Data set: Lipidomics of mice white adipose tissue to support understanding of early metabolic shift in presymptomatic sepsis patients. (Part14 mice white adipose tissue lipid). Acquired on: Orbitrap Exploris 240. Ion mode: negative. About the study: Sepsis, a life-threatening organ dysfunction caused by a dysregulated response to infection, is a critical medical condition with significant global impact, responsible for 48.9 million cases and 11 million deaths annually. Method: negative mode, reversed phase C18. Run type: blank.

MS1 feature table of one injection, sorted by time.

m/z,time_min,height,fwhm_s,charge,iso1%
581.527,20.73,2.4e4,7,-,-
641.853,20.75,2.9e4,4,-,-
584.206,20.75,2.7e4,13,-,-
318.952,20.75,2.5e4,9,-,-
660.840,20.76,4.2e4,27,-,-
475.175,20.76,3.9e4,45,-,-
309.895,20.76,3.7e4,23,-,-
677.545,20.76,3.4e4,5,-,-
349.912,20.76,3.3e4,15,-,-
760.777,20.76,2.6e4,3,-,-
770.865,20.76,2.4e4,5,-,-
801.816,20.76,2.4e4,7,-,-
265.886,20.77,2.8e4,20,-,-
445.084,20.77,2.6e4,9,-,-
629.828,20.78,3.7e4,53,-,-
501.859,20.78,2.8e4,8,-,-
396.891,20.78,2.7e4,4,3,62
717.785,20.78,2.7e4,7,-,-
331.979,20.78,2.4e4,10,-,-
422.230,20.79,3.7e4,12,-,-
322.893,20.79,3.5e4,49,-,-
793.802,20.79,2.8e4,11,-,-
624.861,20.79,2.6e4,11,-,-
369.904,20.80,4.3e4,15,-,-
893.811,20.80,3.8e4,11,-,-
339.915,20.80,3.5e4,29,-,-
227.931,20.80,3.4e4,37,-,-
487.306,20.80,2.3e4,7,-,-
385.953,20.81,3.5e4,16,-,-
295.955,20.81,2.6e4,9,-,-
651.106,20.81,2.4e4,11,-,-
387.097,20.82,2.9e4,22,-,-
635.818,20.82,2.9e4,19,-,-
364.939,20.82,2.8e4,4,-,-
649.797,20.82,2.7e4,9,-,-
252.997,20.82,2.4e4,3,-,-
665.844,20.83,3.3e4,6,-,-
720.791,20.84,6.0e4,13,-,-
486.903,20.84,4.2e4,6,-,-
915.798,20.84,4.2e4,3,-,-
452.884,20.84,3.5e4,24,-,-
369.127,20.84,2.5e4,6,-,-
462.117,20.86,4.1e4,54,-,-
266.968,20.86,3.1e4,34,-,-
745.138,20.86,2.9e4,8,-,-
508.122,20.86,2.7e4,4,-,-
545.186,20.86,2.6e4,8,-,-
758.854,20.86,2.4e4,3,-,-
522.195,20.87,5.7e4,47,-,-
543.845,20.87,3.9e4,113,-,-
431.857,20.87,3.6e4,41,-,-
293.885,20.87,3.3e4,36,-,-
381.958,20.87,3.3e4,31,-,-
583.118,20.87,3.0e4,12,-,-
664.827,20.87,2.6e4,5,-,-
410.162,20.88,3.5e4,23,-,-
581.526,20.88,2.5e4,6,-,-
788.778,20.89,4.7e4,12,-,-
530.867,20.89,3.6e4,59,-,-
535.289,20.89,3.1e4,10,-,-
463.896,20.89,2.7e4,6,-,-
626.799,20.89,2.6e4,10,-,-
353.200,20.89,2.4e4,6,-,-
501.859,20.90,2.5e4,3,-,-
315.041,20.91,5.0e4,9,-,-
444.939,20.91,4.2e4,24,-,-
626.547,20.91,2.9e4,5,-,-
952.234,20.91,2.8e4,6,-,-
427.862,20.91,2.8e4,3,-,-
219.863,20.91,2.7e4,26,-,-
879.213,20.91,2.5e4,6,-,-
385.879,20.91,2.4e4,6,-,-
425.865,20.92,5.5e4,14,-,-
604.196,20.92,3.7e4,12,-,-
232.932,20.92,2.9e4,8,-,-
253.965,20.92,2.8e4,7,-,-
206.942,20.92,2.8e4,24,-,-
560.809,20.92,2.7e4,5,-,-
597.856,20.93,3.8e4,39,-,-
629.828,20.93,3.4e4,5,-,-
570.837,20.94,5.8e4,18,-,-
391.004,20.94,2.9e4,5,-,-
762.771,20.94,2.9e4,5,-,-
786.790,20.95,2.7e4,7,-,-
547.957,20.95,2.6e4,4,-,-
376.952,20.96,5.9e4,8,-,-
769.798,20.96,5.5e4,7,-,-
524.866,20.96,4.9e4,74,-,-
766.783,20.96,3.1e4,8,-,-
495.849,20.96,3.0e4,20,-,-
599.870,20.98,4.9e4,4,-,-
552.822,20.98,4.5e4,7,-,-
707.845,20.99,6.0e4,6,-,-
558.872,20.99,5.5e4,3,-,-
775.831,20.99,3.9e4,3,-,-
386.939,20.99,3.8e4,7,-,-
447.919,20.99,3.7e4,3,-,-
286.922,20.99,3.6e4,6,-,-
785.776,21.00,5.2e4,6,-,-
760.777,21.00,5.1e4,13,-,-
